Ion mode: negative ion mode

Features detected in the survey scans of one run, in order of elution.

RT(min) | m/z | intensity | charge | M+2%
14.49 | 256.817 | 1.1e1 | - | -
14.51 | 241.857 | 9.3e0 | - | -
14.51 | 125.926 | 9.1e0 | - | -
14.52 | 300.865 | 7.9e0 | - | -
14.54 | 113.922 | 1.3e1 | - | -
14.54 | 146.919 | 1.3e1 | - | -
14.54 | 234.866 | 1.3e1 | - | -
14.56 | 163.886 | 1.3e1 | - | -
14.57 | 148.897 | 1.4e1 | - | -
14.59 | 144.920 | 2.5e1 | - | -
14.59 | 143.891 | 1.1e1 | - | -
14.59 | 637.137 | 9.1e0 | - | -
14.61 | 198.892 | 3.6e1 | - | -
14.61 | 262.811 | 1.8e1 | - | -
14.61 | 241.860 | 1.3e1 | - | -
14.61 | 145.965 | 8.7e0 | - | -
14.62 | 182.927 | 1.8e1 | - | -
14.62 | 145.896 | 9.1e0 | - | -
14.64 | 160.929 | 3.9e1 | - | -
14.64 | 593.144 | 2.9e1 | - | -
14.64 | 243.849 | 1.2e1 | - | -
14.66 | 485.266 | 2.0e1 | - | -
14.66 | 926.196 | 1.4e1 | - | -
14.68 | 126.900 | 1.1e1 | - | -
14.69 | 101.967 | 1.9e1 | - | -
14.76 | 134.894 | 2.5e1 | - | -
14.76 | 325.175 | 1.7e1 | - | -
14.76 | 926.229 | 9.1e0 | - | -
14.78 | 353.193 | 3.3e1 | - | -
14.78 | 101.965 | 1.9e1 | - | -
14.78 | 199.842 | 1.5e1 | - | -
14.78 | 148.897 | 1.1e1 | - | -
14.79 | 144.882 | 2.9e1 | - | -
14.79 | 260.852 | 1.9e1 | - | -
14.79 | 146.918 | 8.3e0 | - | -
14.81 | 240.859 | 3.1e1 | - | -
14.81 | 101.933 | 1.7e1 | - | -
14.81 | 344.849 | 1.2e1 | - | -
14.83 | 199.848 | 1.6e1 | - | -
14.83 | 594.144 | 1.5e1 | - | -
14.86 | 176.848 | 2.3e1 | - | -
14.86 | 161.926 | 6.4e0 | - | -
14.88 | 713.165 | 2.3e1 | - | -
14.88 | 260.804 | 1.8e1 | - | -
14.90 | 353.191 | 2.0e1 | - | -
14.90 | 102.959 | 1.8e1 | - | -
14.90 | 126.906 | 1.2e1 | - | -
14.93 | 485.272 | 2.3e1 | - | -
14.95 | 325.176 | 2.9e1 | - | -
14.95 | 136.889 | 1.4e1 | - | -
14.95 | 181.938 | 1.3e1 | - | -
14.96 | 156.892 | 4.2e1 | - | -
14.96 | 243.857 | 2.1e1 | - | -
14.96 | 236.860 | 1.6e1 | - | -
14.98 | 182.929 | 1.7e1 | - | -
14.98 | 306.774 | 1.0e1 | - | -
14.98 | 824.499 | 9.1e0 | - | -
15.00 | 925.216 | 2.1e1 | - | -
15.00 | 360.723 | 1.8e1 | - | -
15.02 | 241.856 | 2.1e1 | - | -
15.02 | 196.898 | 1.9e1 | - | -
15.03 | 144.918 | 2.8e1 | - | -
15.03 | 485.265 | 2.7e1 | - | -
15.05 | 158.935 | 3.7e1 | - | -
15.07 | 244.854 | 3.8e1 | - | -
15.08 | 293.171 | 2.5e1 | - | -
15.08 | 125.925 | 1.6e1 | - | -
15.08 | 169.873 | 1.5e1 | - | -
15.08 | 132.919 | 1.0e1 | - | -
15.10 | 713.159 | 3.3e1 | - | -
15.12 | 160.930 | 3.9e1 | - | -
15.12 | 239.861 | 2.6e1 | - | -
15.12 | 1001.244 | 1.4e1 | - | -
15.13 | 262.811 | 3.2e1 | - | -
15.13 | 261.811 | 2.0e1 | - | -
15.13 | 145.895 | 1.5e1 | - | -
15.15 | 325.172 | 3.9e1 | - | -
15.17 | 148.899 | 2.0e1 | - | -
15.17 | 815.487 | 1.5e1 | - | -
15.19 | 158.888 | 3.9e1 | - | -
15.19 | 594.147 | 2.3e1 | - | -
15.19 | 114.931 | 2.2e1 | - | -
15.19 | 140.897 | 1.8e1 | - | -
15.19 | 243.857 | 1.6e1 | - | -
15.20 | 256.815 | 2.7e1 | - | -
15.20 | 216.850 | 2.5e1 | - | -
15.20 | 239.865 | 2.0e1 | - | -
15.20 | 319.767 | 1.3e1 | - | -
15.22 | 144.896 | 4.1e1 | - | -
15.22 | 143.895 | 3.9e1 | - | -
15.22 | 118.922 | 3.1e1 | - | -
15.22 | 199.848 | 3.0e1 | - | -
15.22 | 234.865 | 2.7e1 | - | -
15.22 | 245.815 | 1.3e1 | - | -
15.22 | 242.814 | 1.1e1 | - | -
15.22 | 326.179 | 1.0e1 | - | -
15.24 | 144.922 | 1.7e1 | - | -
15.25 | 176.852 | 2.7e1 | - | -
15.25 | 236.860 | 2.2e1 | - | -
15.25 | 188.882 | 1.4e1 | - | -
